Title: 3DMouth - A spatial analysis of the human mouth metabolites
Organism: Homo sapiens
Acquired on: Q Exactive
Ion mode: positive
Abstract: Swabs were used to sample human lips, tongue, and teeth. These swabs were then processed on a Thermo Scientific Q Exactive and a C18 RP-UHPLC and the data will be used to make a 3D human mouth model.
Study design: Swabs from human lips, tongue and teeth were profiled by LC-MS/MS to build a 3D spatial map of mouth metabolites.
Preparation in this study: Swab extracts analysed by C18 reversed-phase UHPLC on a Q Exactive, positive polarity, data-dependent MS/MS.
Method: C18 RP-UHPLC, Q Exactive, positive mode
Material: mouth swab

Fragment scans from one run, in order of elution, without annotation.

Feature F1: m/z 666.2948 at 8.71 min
high, above 30% of base peak: [103.0756	309.2782	355.0692]
mid, 5-30%: [91.0578	147.1013	285.0091	286.0093	310.2815	356.0697	357.0675	373.0799]
low, below 5%: [89.0601	303.0196]

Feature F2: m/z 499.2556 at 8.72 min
high, above 30% of base peak: [103.0756	237.0788]
mid, 5-30%: [89.0610	147.1034	223.0634	225.0425	238.0799	249.0795	255.0892	299.0613	309.2788]
low, below 5%: [104.0791	147.0472]

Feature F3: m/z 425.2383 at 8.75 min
high, above 30% of base peak: [103.0757]
mid, 5-30%: [89.0612	147.1036	167.0575	181.0710	207.0866	226.2200]
low, below 5%: [87.0455	104.0803	163.0627]

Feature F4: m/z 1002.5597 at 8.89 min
high, above 30% of base peak: [103.0757]
mid, 5-30%: [89.0602	104.0802	147.1014	299.0611]
low, below 5%: [95.0162	147.0470]

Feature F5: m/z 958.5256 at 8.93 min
high, above 30% of base peak: [103.0756]
mid, 5-30%: [89.0601	147.1014	299.0613]
low, below 5%: [104.0801	147.0470	225.0423]

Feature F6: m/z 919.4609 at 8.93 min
high, above 30% of base peak: [103.0757	919.4538]
mid, 5-30%: [89.0602	91.0578	95.0164	104.0790	133.0859	147.0471	147.1014	225.0426	270.3152]
low, below 5%: [87.0444	299.0605]

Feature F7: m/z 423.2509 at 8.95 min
high, above 30% of base peak: [116.9721	173.0106	174.9900	177.0080	189.0055	203.0211	341.1981	359.2085	361.2041	377.2191	395.2286]
mid, 5-30%: [103.0757	116.9846	131.0001	145.0176	158.9951	176.9879	179.0009	181.0545	185.0106	187.0289	191.0038	191.0238	195.0674	199.0262	360.2115	378.2222	379.2147]

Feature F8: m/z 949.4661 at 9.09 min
high, above 30% of base peak: [103.0756	949.4647]
mid, 5-30%: [89.0601	147.1014]
low, below 5%: [87.0444	91.0577	95.0161	104.0791	133.0859	147.0469]

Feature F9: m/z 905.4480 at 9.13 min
high, above 30% of base peak: [103.0757	905.4393]
mid, 5-30%: [89.0601	147.1015]
low, below 5%: [87.0447	95.0162	104.0791	133.0860	147.0469	225.0423	623.3600]

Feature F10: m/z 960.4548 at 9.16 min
high, above 30% of base peak: [91.0578	103.0757	359.0279	429.0883]
mid, 5-30%: [89.0602	104.0789	133.0859	147.0473	147.1015	167.0553	225.0424	341.0162	342.9966	360.0285	361.0262	430.0891	431.0867]
low, below 5%: [95.0161	149.0446	447.3457]

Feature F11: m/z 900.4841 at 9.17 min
high, above 30% of base peak: [103.0756]
mid, 5-30%: [89.0601	133.0859	147.0470	147.1014	167.0553	225.0425	299.0611	900.4814]
low, below 5%: [87.0445	104.0789	115.0755	117.0911	149.0446	191.0732	300.0620]

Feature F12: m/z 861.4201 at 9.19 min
high, above 30% of base peak: [103.0757	861.4130]
mid, 5-30%: [147.1013]
low, below 5%: [87.0444	89.0602	91.0578	95.0163	104.0790	133.0858	147.0471	225.0426	299.0619]

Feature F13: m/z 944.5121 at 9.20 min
high, above 30% of base peak: [103.0757]
mid, 5-30%: [89.0602	91.0578	95.0173	104.0791	133.0859	147.0471	147.1015	167.0553	171.1378	225.0425	255.2358	299.0617	300.0614]
low, below 5%: [87.0445]

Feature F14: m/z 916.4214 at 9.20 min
high, above 30% of base peak: [91.0578	103.0757	359.0280	360.0284	429.0882]
mid, 5-30%: [89.0602	133.0858	147.0471	147.1014	167.0553	225.0424	342.9961	361.0257	430.0890	431.0865]
low, below 5%: [95.0163	104.0789	149.0446	341.0165	447.0979	916.4224]

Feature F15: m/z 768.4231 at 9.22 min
high, above 30% of base peak: [103.0757]
mid, 5-30%: [89.0601	147.0472	147.1014	167.0553	299.0612]
low, below 5%: [104.0790	225.0426	237.0788]

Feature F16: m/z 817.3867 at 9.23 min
high, above 30% of base peak: [103.0756	817.3861]
mid, 5-30%: [147.1014]
low, below 5%: [87.0445	89.0601	95.0162	104.0789	133.0858	147.0470	225.0425]

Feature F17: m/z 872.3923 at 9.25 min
high, above 30% of base peak: [91.0578	103.0757	359.0279	360.0284	429.0883]
mid, 5-30%: [89.0602	133.0859	147.0472	147.1014	149.0447	167.0553	225.0427	341.0162	342.9960	361.0259	430.0889	431.0861	447.0985]
low, below 5%: [95.0163	104.0788	872.3956]

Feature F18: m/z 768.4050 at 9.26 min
high, above 30% of base peak: [103.0756]
mid, 5-30%: [147.0470	147.1013	167.0552	225.0424	237.0787	299.0611]
low, below 5%: [89.0601	104.0789	191.0730	300.0619	311.0971	768.4043]

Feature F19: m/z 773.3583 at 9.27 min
high, above 30% of base peak: [103.0757	773.3597]
mid, 5-30%: [147.1014]
low, below 5%: [87.0445	89.0601	91.0577	95.0162	104.0791	133.0859	147.0470	167.0549	491.2823]

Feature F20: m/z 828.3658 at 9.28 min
high, above 30% of base peak: [91.0578	103.0757	359.0280	360.0284	429.0883]
mid, 5-30%: [89.0602	133.0859	147.1015	149.0447	167.0553	225.0429	341.0159	342.9957	361.0259	430.0889	431.0862]
low, below 5%: [104.0789	147.0471]

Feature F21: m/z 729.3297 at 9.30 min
high, above 30% of base peak: [729.3335]
mid, 5-30%: [103.0757]
low, below 5%: [87.0446	89.0602	91.0581	95.0163	104.0789	133.0860	147.0470	147.1015	225.0428	299.0609	309.2789	447.2561]

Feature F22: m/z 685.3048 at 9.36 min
high, above 30% of base peak: [685.3071]
mid, 5-30%: [103.0757]
low, below 5%: [87.0454	89.0602	91.0579	95.0163	104.0802	133.0859	145.0684	147.0490	147.1014	167.0578	225.0429	270.3157	299.0632	307.2631	309.2780	359.0282	403.2298]

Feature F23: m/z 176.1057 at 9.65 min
high, above 30% of base peak: [82.0531	134.0713	135.0791	176.1058]
mid, 5-30%: [83.0609	93.0452	94.0530	95.0608	108.0685	109.0765	110.0715	120.0558	122.0714	135.0669	136.0743	136.0863	137.0821	149.0823	153.0895	161.0820]
low, below 5%: [81.0453	97.0765	108.0564	137.0946	148.0866]

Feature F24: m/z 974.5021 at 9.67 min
high, above 30% of base peak: [103.0757]
mid, 5-30%: [89.0602	91.0578	133.0859	147.0471	147.1014	167.0553	239.0947	299.0613]
low, below 5%: [87.0445	95.0163	104.0790	191.0732]

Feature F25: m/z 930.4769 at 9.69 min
high, above 30% of base peak: [103.0757]
mid, 5-30%: [89.0601	91.0578	147.0471	147.1014	167.0552	239.0947	299.0613]
low, below 5%: [87.0445	95.0163	104.0790	133.0859]

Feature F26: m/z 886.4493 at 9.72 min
high, above 30% of base peak: [103.0757]
mid, 5-30%: [89.0602	91.0578	147.0471	147.1014	167.0553	239.0947	299.0614]
low, below 5%: [95.0163	104.0790	191.0733	225.0426	237.0788	886.4494]

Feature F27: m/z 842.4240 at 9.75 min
high, above 30% of base peak: [103.0757]
mid, 5-30%: [91.0578	104.0790	147.0470	147.1014	167.0553	239.0947	299.0612]
low, below 5%: [89.0601	225.0427	237.0789]

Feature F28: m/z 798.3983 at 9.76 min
high, above 30% of base peak: [103.0757]
mid, 5-30%: [89.0602	91.0578	147.1014	167.0554	237.0790	239.0948	299.0613]
low, below 5%: [104.0790	207.0868	225.0464]

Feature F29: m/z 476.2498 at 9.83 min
high, above 30% of base peak: [155.0700	200.2370	433.2062]
mid, 5-30%: [98.9853	111.0451	173.0832	201.2430	217.1109	389.1883	434.2137]
low, below 5%: [85.0770	129.0562	156.0751]

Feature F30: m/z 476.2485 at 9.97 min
high, above 30% of base peak: [155.0723	200.2371	433.2054]
mid, 5-30%: [111.0453	173.0809	201.2439	217.1064	389.1862	434.2101]
low, below 5%: [90.9781	98.9854	129.0566	156.0751	442.7017]

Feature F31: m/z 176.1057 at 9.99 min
high, above 30% of base peak: [82.0531	134.0713	135.0791	176.1058]
mid, 5-30%: [83.0608	93.0452	94.0530	95.0608	97.0764	108.0562	108.0685	109.0764	110.0716	120.0557	122.0714	135.0669	136.0743	136.0864	137.0821	149.0819	153.0895	161.0820]
low, below 5%: [81.0453	107.0606	148.0866]

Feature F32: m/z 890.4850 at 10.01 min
high, above 30% of base peak: [103.0757]
mid, 5-30%: [89.0611	91.0578	95.0164	133.0859	147.0471	147.1014]
low, below 5%: [87.0446	104.0803	225.0464	299.0614]

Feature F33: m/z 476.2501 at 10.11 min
high, above 30% of base peak: [155.0700	200.2370	433.2070]
mid, 5-30%: [111.0455	156.0747	173.0809	201.2436	217.1108	389.1852	434.2099]
low, below 5%: [217.0906]

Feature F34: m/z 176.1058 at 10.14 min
high, above 30% of base peak: [82.0531	134.0712	135.0790	176.1058]
mid, 5-30%: [83.0609	93.0452	94.0530	95.0608	108.0684	109.0765	110.0715	120.0557	122.0713	135.0669	136.0742	136.0861	137.0821	149.0820	153.0895	161.0819]
low, below 5%: [97.0764	107.0606	108.0563	137.0946]

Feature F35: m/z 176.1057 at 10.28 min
high, above 30% of base peak: [82.0530	134.0712	135.0790	176.1056]
mid, 5-30%: [83.0609	93.0451	94.0530	95.0608	97.0764	108.0685	110.0715	120.0557	122.0714	135.0669	136.0742	136.0861	137.0820	149.0822	153.0894	161.0819]
low, below 5%: [109.0766	148.0867]

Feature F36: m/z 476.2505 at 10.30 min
high, above 30% of base peak: [155.0701	200.2371	433.2062]
mid, 5-30%: [111.0457	173.0808	201.2436	217.1101	389.1876	434.2176]
low, below 5%: [156.0752]

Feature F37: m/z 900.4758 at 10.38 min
high, above 30% of base peak: [103.0757]
mid, 5-30%: [89.0602	91.0579	95.0163	104.0790	133.0859	147.0490	147.1014	225.0465	299.0617]
low, below 5%: [87.0446	359.0285]

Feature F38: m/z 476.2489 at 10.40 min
high, above 30% of base peak: [155.0702	200.2402	433.2060]
mid, 5-30%: [111.0454	173.0808	201.2411	217.1106	389.1845	434.2174]

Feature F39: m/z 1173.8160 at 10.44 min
high, above 30% of base peak: [103.0756	1173.8192]
mid, 5-30%: [89.0602	147.1015	255.2306	269.2468]
low, below 5%: [95.0167	104.0796	133.0860	147.0482	225.0441]

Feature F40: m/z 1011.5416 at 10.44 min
high, above 30% of base peak: [103.0757]
mid, 5-30%: [89.0602	91.0579	133.0861	147.0471	147.1014	225.0462	227.2002	255.2315	256.2353	281.2471	299.0616	309.2783	310.2812]
low, below 5%: [95.0164	104.0789]

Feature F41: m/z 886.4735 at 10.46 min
high, above 30% of base peak: [103.0757]
mid, 5-30%: [89.0601	91.0578	95.0162	104.0790	133.0861	147.0490	147.1014]
low, below 5%: [225.0426	299.0615]

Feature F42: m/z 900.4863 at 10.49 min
high, above 30% of base peak: [103.0756]
mid, 5-30%: [89.0601	91.0587	95.0173	104.0789	133.0860	147.0471	147.1014	225.0426	299.0611]

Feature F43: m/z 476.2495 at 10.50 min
high, above 30% of base peak: [155.0701	200.2370	433.2063]
mid, 5-30%: [111.0451	173.0810	201.2401	217.1104	389.1885	433.1526	434.2097]

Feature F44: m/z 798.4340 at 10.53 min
high, above 30% of base peak: [103.0757]
mid, 5-30%: [89.0611	91.0578	95.0163	104.0802	133.0876	147.0471	147.1015	225.0464	299.0624]
low, below 5%: [167.0550]

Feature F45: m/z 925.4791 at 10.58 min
high, above 30% of base peak: [103.0757]
mid, 5-30%: [89.0612	91.0579	95.0174	104.0802	133.0877	147.0490	147.1015	225.0428]
low, below 5%: [299.0620]

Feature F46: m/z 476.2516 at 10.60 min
high, above 30% of base peak: [155.0701	200.2403	433.2065]
mid, 5-30%: [111.0454	156.0762	173.0833	201.2404	217.1098	389.1863	434.2190]

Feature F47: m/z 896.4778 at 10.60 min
high, above 30% of base peak: [103.0757]
mid, 5-30%: [89.0602	91.0578	95.0173	104.0791	133.0861	147.0490	147.1015	225.0465]
low, below 5%: [117.0926	299.0618]

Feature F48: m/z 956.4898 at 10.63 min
high, above 30% of base peak: [103.0757]
mid, 5-30%: [89.0611	95.0163	147.1036	225.0463]
low, below 5%: [104.0803	133.0874	147.0491]

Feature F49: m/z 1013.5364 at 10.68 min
high, above 30% of base peak: [103.0757]
mid, 5-30%: [89.0602	95.0164	104.0802	133.0877	147.0471	147.1015	225.0430]
low, below 5%: [91.0579	299.0656]

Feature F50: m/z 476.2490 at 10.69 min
high, above 30% of base peak: [155.0701	200.2372	433.2061]
mid, 5-30%: [111.0458	173.0833	201.2437	217.1105	389.1869	434.2096]
low, below 5%: [85.0773]

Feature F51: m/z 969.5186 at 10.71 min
high, above 30% of base peak: [103.0757]
mid, 5-30%: [89.0602	91.0579	95.0163	104.0802	147.0492	147.1034]
low, below 5%: [133.0877	225.0429	299.0615]
